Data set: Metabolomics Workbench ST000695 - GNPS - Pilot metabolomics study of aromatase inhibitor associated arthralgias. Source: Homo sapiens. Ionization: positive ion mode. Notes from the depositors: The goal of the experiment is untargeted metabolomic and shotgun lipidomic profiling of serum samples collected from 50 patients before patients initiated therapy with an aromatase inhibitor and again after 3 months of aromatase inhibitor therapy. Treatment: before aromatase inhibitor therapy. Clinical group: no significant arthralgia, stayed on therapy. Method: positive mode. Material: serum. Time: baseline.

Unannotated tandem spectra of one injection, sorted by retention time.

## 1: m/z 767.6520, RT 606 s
# Mass	Relative intensity
151.0764	42
184.0749	138
468.4045	35
494.4319	68
495.4369	59
496.4363	36
521.4632	81
522.4660	37
524.4712	37
552.5029	48
626.5091	41
750.6157	172
750.6377	128
767.6495	1000

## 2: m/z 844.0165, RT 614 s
# Mass	Relative intensity
184.0766	524
544.5346	555
544.5544	208
545.4522	139
546.5476	278
546.5632	973
548.4683	557
571.4716	427
578.5294	572
785.5912	1000
825.8806	684
826.7062	513
826.7840	770
840.9985	173

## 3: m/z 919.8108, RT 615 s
# Mass	Relative intensity
573.4843	731
575.4998	1000
577.5121	394
599.4990	858
601.5144	864
602.5200	232
606.5474	139
607.5605	128
608.5677	119
639.4128	129
663.4261	157
855.7192	120
855.7443	337
919.8019	775

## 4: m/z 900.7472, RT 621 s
# Mass	Relative intensity
576.5071	99
577.5112	112
578.5227	54
599.5019	245
600.5074	741
601.5131	1000
602.5229	873
603.5268	981
604.5386	259
605.5419	282
626.5189	92
627.5268	123
865.7546	95
883.7659	808

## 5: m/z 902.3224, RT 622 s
# Mass	Relative intensity
578.5121	77
579.5232	101
580.5278	79
597.8629	580
600.5070	79
601.5095	169
602.5142	171
603.5265	147
604.5302	146
605.5410	47
613.8903	282
628.5287	51
884.7699	132
902.3218	1000

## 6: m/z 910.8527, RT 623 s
# Mass	Relative intensity
563.5018	303
565.5169	244
589.5155	1000
591.5350	271
601.5181	86
611.5021	174
613.5153	222
623.4999	300
625.5162	147
630.6181	336
637.5156	137
828.7062	87
892.8428	861
893.7578	477

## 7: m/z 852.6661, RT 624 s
# Mass	Relative intensity
550.4877	208
551.4904	544
552.4959	642
553.5045	526
554.5157	239
555.5142	193
576.5034	226
577.5057	721
578.5104	1000
579.5156	951
580.5233	348
581.5280	244
606.5459	187
607.5439	109

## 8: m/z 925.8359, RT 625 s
# Mass	Relative intensity
313.2538	88
339.2899	111
577.5176	233
578.5213	369
601.5189	93
602.5211	201
603.5331	553
604.5377	1000
625.5180	411
626.5215	867
628.5375	161
651.5333	198
652.5380	469
908.7753	806

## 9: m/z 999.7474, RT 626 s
# Mass	Relative intensity
116.9685	44
143.1172	64
195.0359	861
575.4941	92
578.5170	80
601.5159	67
602.5416	52
603.5220	59
657.4786	108
853.7706	103
879.7349	55
939.7391	324
982.6769	197
999.7521	1000

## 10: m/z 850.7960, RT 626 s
# Mass	Relative intensity
549.4847	171
550.4897	499
551.4945	603
552.5054	330
553.5087	326
575.5009	229
576.5056	818
577.5090	1000
578.5204	284
579.5233	330
604.5344	97
605.5387	133
833.7459	55
848.0428	22

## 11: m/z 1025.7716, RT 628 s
# Mass	Relative intensity
116.9682	46
195.0358	1000
875.7771	38
875.8065	28
1025.7640	784

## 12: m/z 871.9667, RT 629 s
# Mass	Relative intensity
184.0710	130
572.5729	1000
574.4814	460
574.5690	172
574.5942	714
575.5096	173
576.5179	230
598.5911	411
599.5132	333
600.5045	666
600.6021	176
813.6168	182
854.7318	491
854.8610	187

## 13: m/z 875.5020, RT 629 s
# Mass	Relative intensity
263.2370	51
265.2526	33
313.2731	29
575.5004	1000
576.5039	740
577.5153	907
578.5189	687
601.5161	1000
602.5199	771
603.5327	142
604.5352	159
840.7459	32
857.7545	63
858.7589	196

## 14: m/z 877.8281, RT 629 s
# Mass	Relative intensity
575.5002	124
576.5054	471
577.5099	902
578.5159	1000
579.5237	679
580.5272	508
601.5156	94
602.5213	399
603.5244	819
604.5291	706
605.5389	95
606.5411	82
860.7661	218
874.9775	32

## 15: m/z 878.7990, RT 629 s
# Mass	Relative intensity
576.5035	46
577.5093	108
578.5130	172
579.5192	168
580.5282	109
581.5289	63
602.5207	35
603.5245	96
604.5268	140
605.5321	102
606.5464	15
607.5480	14
861.7720	40
878.7972	1000

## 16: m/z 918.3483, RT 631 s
# Mass	Relative intensity
612.8840	151
613.8895	1000
614.8958	144
918.3483	888

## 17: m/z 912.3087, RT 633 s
# Mass	Relative intensity
591.5313	47
607.8546	169
608.8575	210
609.8655	172
610.8721	144
611.8757	86
612.8843	66
613.5189	12
613.8842	27
615.5342	16
625.5150	13
894.8660	41
905.7468	29
912.3100	1000

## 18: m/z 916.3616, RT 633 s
# Mass	Relative intensity
610.8698	85
611.8787	1000
612.8854	904
613.8909	330
614.8931	37

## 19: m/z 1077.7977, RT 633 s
# Mass	Relative intensity
116.9679	44
195.0361	868
1077.7970	1000

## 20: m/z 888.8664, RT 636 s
# Mass	Relative intensity
263.2370	24
575.5016	104
577.5173	36
587.4993	47
589.5179	1000
591.5333	750
601.5181	738
603.5329	283
615.5335	144
617.5476	25
870.8601	27
871.7715	133

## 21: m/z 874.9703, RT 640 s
# Mass	Relative intensity
263.2374	29
313.2766	23
339.2907	25
551.5022	26
573.4900	22
575.5027	995
577.5172	898
601.5179	1000
603.5334	133
857.7592	117
871.9769	23

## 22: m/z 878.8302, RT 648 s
# Mass	Relative intensity
551.5023	46
577.5173	814
578.5197	228
579.5307	924
591.5322	26
603.5319	35
604.5353	124
605.5475	1000
861.7830	29

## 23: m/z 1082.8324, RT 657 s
# Mass	Relative intensity
116.9674	50
184.0720	59
195.0357	792
196.0388	77
198.1127	19
579.5343	19
603.5182	23
603.5558	25
631.5605	65
1082.8341	1000

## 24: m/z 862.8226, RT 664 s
# Mass	Relative intensity
561.5227	56
563.5355	706
565.5526	364
575.5039	90
577.5197	158
589.5515	908
591.5683	94
603.5374	81
617.5889	26
845.7914	140
862.8169	1000

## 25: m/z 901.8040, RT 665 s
# Mass	Relative intensity
238.0858	9
578.5366	10
580.5734	21
600.5076	14
601.5145	117
602.5158	244
603.5260	55
603.5602	9
604.5344	138
617.5315	9
630.5637	12
866.7660	19
884.7719	30
901.7993	1000

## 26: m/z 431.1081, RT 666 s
# Mass	Relative intensity
116.9681	131
134.9779	22
195.0359	634
237.0830	1000
431.1110	90

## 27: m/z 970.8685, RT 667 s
# Mass	Relative intensity
599.4934	9
599.5191	9
601.5152	142
602.5175	16
603.5297	41
649.5991	9
671.5946	141
672.6009	14
673.6088	142
675.6275	16
699.6323	22
952.9364	10
953.8469	44
970.8744	1000

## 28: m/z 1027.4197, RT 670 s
# Mass	Relative intensity
225.1986	23
616.9224	20
633.9307	135
634.9341	1000
635.9387	125
760.0181	136
761.0238	21
902.3333	21
902.3545	28
1027.4298	864

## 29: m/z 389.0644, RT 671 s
# Mass	Relative intensity
116.9680	260
134.9783	37
195.0357	1000
371.0529	189
389.0646	55

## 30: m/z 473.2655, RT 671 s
# Mass	Relative intensity
59.0622	171
116.9680	175
195.0362	943
237.0823	1000
279.0948	247
473.2646	856

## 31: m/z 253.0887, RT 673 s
# Mass	Relative intensity
59.0629	398
88.9365	27
116.9681	608
134.9778	52
152.9908	24
195.0358	1000
253.0884	108

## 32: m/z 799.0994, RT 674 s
# Mass	Relative intensity
217.0176	474
411.0460	1000
587.0612	44
605.0748	326
799.1066	165

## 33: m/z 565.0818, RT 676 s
# Mass	Relative intensity
116.9694	26
195.0355	221
268.9517	28
310.9984	49
329.0076	130
353.0425	35
371.0536	1000
565.0776	67

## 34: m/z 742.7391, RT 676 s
# Mass	Relative intensity
111.1185	70
123.1153	37
184.0745	152
277.2160	89
296.2538	45
369.3456	52
447.4949	378
464.5244	40
593.5378	36
699.4778	89
707.4963	57
725.5017	48
725.7134	968
742.7435	1000

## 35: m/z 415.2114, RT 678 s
# Mass	Relative intensity
119.0858	385
195.0355	56
217.0222	46
221.0886	88
303.0966	31
353.1847	21
354.9413	51
355.0195	68
357.1397	21
397.0343	40
398.2045	31
398.3157	22
398.3982	72
415.2083	1000

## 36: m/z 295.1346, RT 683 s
# Mass	Relative intensity
116.9684	389
134.9784	50
152.9875	22
195.0363	776
237.0833	1000

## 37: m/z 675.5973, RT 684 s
# Mass	Relative intensity
184.0712	31
195.0359	15
307.2645	19
360.3560	74
481.4211	39
640.5968	11
640.6274	209
673.4492	6
675.6050	1000

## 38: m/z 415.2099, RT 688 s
# Mass	Relative intensity
119.0870	302
135.0812	35
195.0380	67
217.0156	42
221.0887	67
232.9861	31
273.1646	25
295.1990	64
303.0939	41
354.9420	35
357.1448	22
397.2455	24
397.3054	61
415.2094	1000

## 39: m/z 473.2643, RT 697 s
# Mass	Relative intensity
59.0625	193
116.9675	165
134.9781	35
195.0365	961
237.0820	1000
279.0936	239
388.2096	51
412.9565	33
437.1573	50
473.2643	994

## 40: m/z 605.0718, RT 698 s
# Mass	Relative intensity
217.0185	1000
411.0466	970
587.0556	20
605.0752	118

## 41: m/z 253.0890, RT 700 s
# Mass	Relative intensity
59.0632	435
88.9375	20
116.9684	630
134.9787	51
152.9888	24
195.0362	1000
253.0895	119

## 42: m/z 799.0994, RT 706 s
# Mass	Relative intensity
217.0174	522
393.0370	26
411.0459	1000
587.0595	43
605.0733	326
781.7756	37
799.1011	190

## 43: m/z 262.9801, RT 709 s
# Mass	Relative intensity
82.9989	190
101.0089	486
101.9503	222
104.9930	596
116.9682	175
142.9766	104
143.0195	291
143.0558	402
161.0660	176
162.0058	162
195.0354	380
203.0767	264
203.1122	305
262.9827	1000

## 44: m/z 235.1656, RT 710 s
# Mass	Relative intensity
57.0725	59
90.9176	25
114.9505	27
128.9674	24
156.0752	26
157.0001	48
174.0819	40
175.0046	30
179.1064	172
193.0211	100
200.1052	28
217.0187	292
218.1117	206
235.1689	1000

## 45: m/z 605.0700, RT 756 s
# Mass	Relative intensity
217.0175	999
411.0457	1000
605.0715	123

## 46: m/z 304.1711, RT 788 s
# Mass	Relative intensity
69.0358	64
69.0710	31
111.1181	66
113.0601	1000
183.9512	30
193.1157	22
199.1714	97
251.2006	22
262.9829	46
269.1652	23
269.2081	34
286.1607	32
287.1496	200
287.2209	58

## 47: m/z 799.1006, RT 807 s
# Mass	Relative intensity
217.0177	541
393.0352	25
411.0458	1000
587.0580	50
605.0740	345
799.1035	190

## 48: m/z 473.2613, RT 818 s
# Mass	Relative intensity
59.0630	158
116.9667	130
134.9800	35
195.0362	891
237.0828	1000
279.0916	235
388.2018	42
412.9548	24
431.0520	28
473.2655	785

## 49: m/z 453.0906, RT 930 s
# Mass	Relative intensity
217.0172	356
217.1084	22
259.0645	1000
332.9576	32
453.0930	363

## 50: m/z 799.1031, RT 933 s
# Mass	Relative intensity
217.0174	517
393.0339	22
411.0456	1000
587.0551	45
605.0727	299
799.1002	163

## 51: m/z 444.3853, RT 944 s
# Mass	Relative intensity
59.0632	1000
121.0666	98
133.0836	26
185.1187	91
217.0227	229
250.1758	422
315.1801	435
362.1959	85
427.3007	460
427.3230	391
427.3738	713

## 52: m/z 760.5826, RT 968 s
# Mass	Relative intensity
184.0726	175
185.0767	8
505.1027	5
760.5797	1000

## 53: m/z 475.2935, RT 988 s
# Mass	Relative intensity
59.0599	13
195.0363	205
196.0371	73
237.0912	107
259.0665	56
307.1122	212
332.9548	142
354.2476	33
363.1661	231
414.9645	141
419.2358	35
440.3267	654
475.2872	1000

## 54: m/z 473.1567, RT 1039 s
# Mass	Relative intensity
59.0636	121
116.9687	131
134.9785	30
195.0363	883
237.0827	1000
279.0922	248
279.1627	21
388.2024	33
473.1561	259

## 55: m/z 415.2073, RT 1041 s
# Mass	Relative intensity
59.0619	20
119.0852	141
135.0895	29
195.0349	79
217.0142	26
221.0869	68
295.1939	52
303.0846	43
355.1043	20
357.1428	40
397.3088	32
398.2825	21
398.3093	14
415.2095	1000
